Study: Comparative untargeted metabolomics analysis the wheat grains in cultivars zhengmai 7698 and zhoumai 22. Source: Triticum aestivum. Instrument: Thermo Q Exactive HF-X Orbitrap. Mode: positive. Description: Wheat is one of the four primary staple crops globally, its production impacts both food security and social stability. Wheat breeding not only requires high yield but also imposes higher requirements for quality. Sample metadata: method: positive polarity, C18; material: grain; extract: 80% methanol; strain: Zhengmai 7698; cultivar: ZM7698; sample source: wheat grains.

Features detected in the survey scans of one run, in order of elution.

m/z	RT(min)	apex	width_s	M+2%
333.2398	9.17	5.1e6	5	-
793.5584	9.17	4.7e6	12	-
671.4844	9.17	3.5e6	8	-
572.2931	9.17	3.5e6	5	-
295.2242	9.18	9.9e6	4	-
429.3724	9.18	4.3e6	8	-
1195.3337	9.18	3.5e6	8	-
445.2325	9.18	3.4e6	4	-
317.2063	9.18	3.4e6	4	-
782.5000	9.19	4.7e6	5	-
215.1254	9.19	4.4e6	149	-
515.3186	9.20	8.4e6	3	-
340.3933	9.20	7.1e6	6	-
437.2871	9.20	6.0e6	6	-
287.6328	9.21	4.8e6	6	-
600.2794	9.21	4.4e6	7	-
408.2409	9.21	3.5e6	3	-
681.4176	9.21	3.5e6	7	-
1098.7107	9.21	3.3e6	3	-
104.1073	9.22	2.1e7	9	-
626.2734	9.22	1.6e7	8	-
288.6518	9.22	7.6e6	6	-
814.2701	9.22	6.9e6	8	-
509.3075	9.22	4.7e6	4	-
1129.6405	9.23	2.4e7	4	24
678.2960	9.23	2.3e7	7	-
550.3037	9.23	2.0e7	6	-
558.2949	9.23	1.9e7	5	-
933.1014	9.23	1.6e7	3	-
674.4401	9.23	1.2e7	4	-
670.9289	9.23	1.1e7	7	-
271.6579	9.23	9.6e6	4	-
1391.8702	9.23	9.4e6	3	55
1197.6272	9.23	8.6e6	3	-
967.0945	9.23	6.8e6	3	-
1064.2161	9.23	6.6e6	6	-
277.2155	9.23	6.4e6	8	-
461.2034	9.23	6.4e6	7	-
869.9748	9.23	6.0e6	3	-
1062.1537	9.23	5.8e6	3	-
502.3286	9.23	2.1e7	12	-
801.9866	9.23	2.1e7	4	-
746.2831	9.23	1.6e7	7	-
835.9805	9.23	8.3e6	3	-
930.0940	9.23	5.3e6	5	-
299.1979	9.23	4.4e6	5	-
1193.7708	9.23	4.4e6	5	-
1096.1481	9.23	4.3e6	3	-
599.4278	9.23	4.0e6	12	-
832.9722	9.23	4.0e6	2	-
588.3138	9.23	4.0e6	7	-
542.8193	9.23	3.9e6	5	-
673.4357	9.24	1.5e7	7	-
798.9782	9.24	8.7e6	4	-
1279.9140	9.24	8.1e6	5	27
531.3241	9.24	7.3e6	5	-
627.2773	9.24	6.0e6	7	-
740.2663	9.24	5.9e6	9	-
411.2860	9.24	5.8e6	8	-
1325.3915	9.24	4.5e6	4	-
607.8013	9.24	3.3e6	2	-
115.5165	9.24	3.3e6	3	-
419.2746	9.25	2.6e7	6	-
670.4272	9.25	1.8e7	6	-
542.2814	9.25	1.3e7	5	-
564.3030	9.25	5.2e6	6	-
681.9200	9.25	4.9e6	5	-
374.2664	9.25	3.7e6	2	-
371.1009	9.25	3.6e6	3	-
135.5773	9.25	3.3e6	7	-
559.1307	9.26	2.2e7	5	29
882.2572	9.27	4.2e6	9	-
311.2562	9.27	4.1e6	9	-
319.1944	9.27	3.9e6	19	-
703.3868	9.28	2.6e7	5	-
142.1225	9.28	2.0e7	4	-
558.9027	9.28	1.3e7	6	-
351.2500	9.28	7.6e6	5	-
387.2504	9.28	6.1e6	4	-
577.5176	9.28	3.4e6	13	-
116.9860	9.29	2.6e7	8	-
302.1446	9.29	1.4e7	3	-
558.4362	9.29	1.3e7	3	-
469.3287	9.29	4.2e6	12	-
221.6030	9.30	8.5e6	7	-
663.4654	9.30	4.3e6	12	-
303.3436	9.30	3.6e6	3	-
738.5456	9.30	3.3e6	16	-
619.2848	9.31	1.4e7	5	-
641.2670	9.31	1.0e7	5	-
302.1559	9.31	7.9e6	3	-
336.2213	9.31	7.0e6	10	-
114.0915	9.32	1.7e7	7	-
303.2647	9.32	1.2e7	5	-
302.3121	9.32	1.1e7	2	-
380.2646	9.32	6.7e6	14	-
419.2897	9.32	4.3e6	5	-
644.4749	9.32	1.2e7	10	-
690.0171	9.32	7.1e6	13	-
300.9647	9.32	6.3e6	10	-
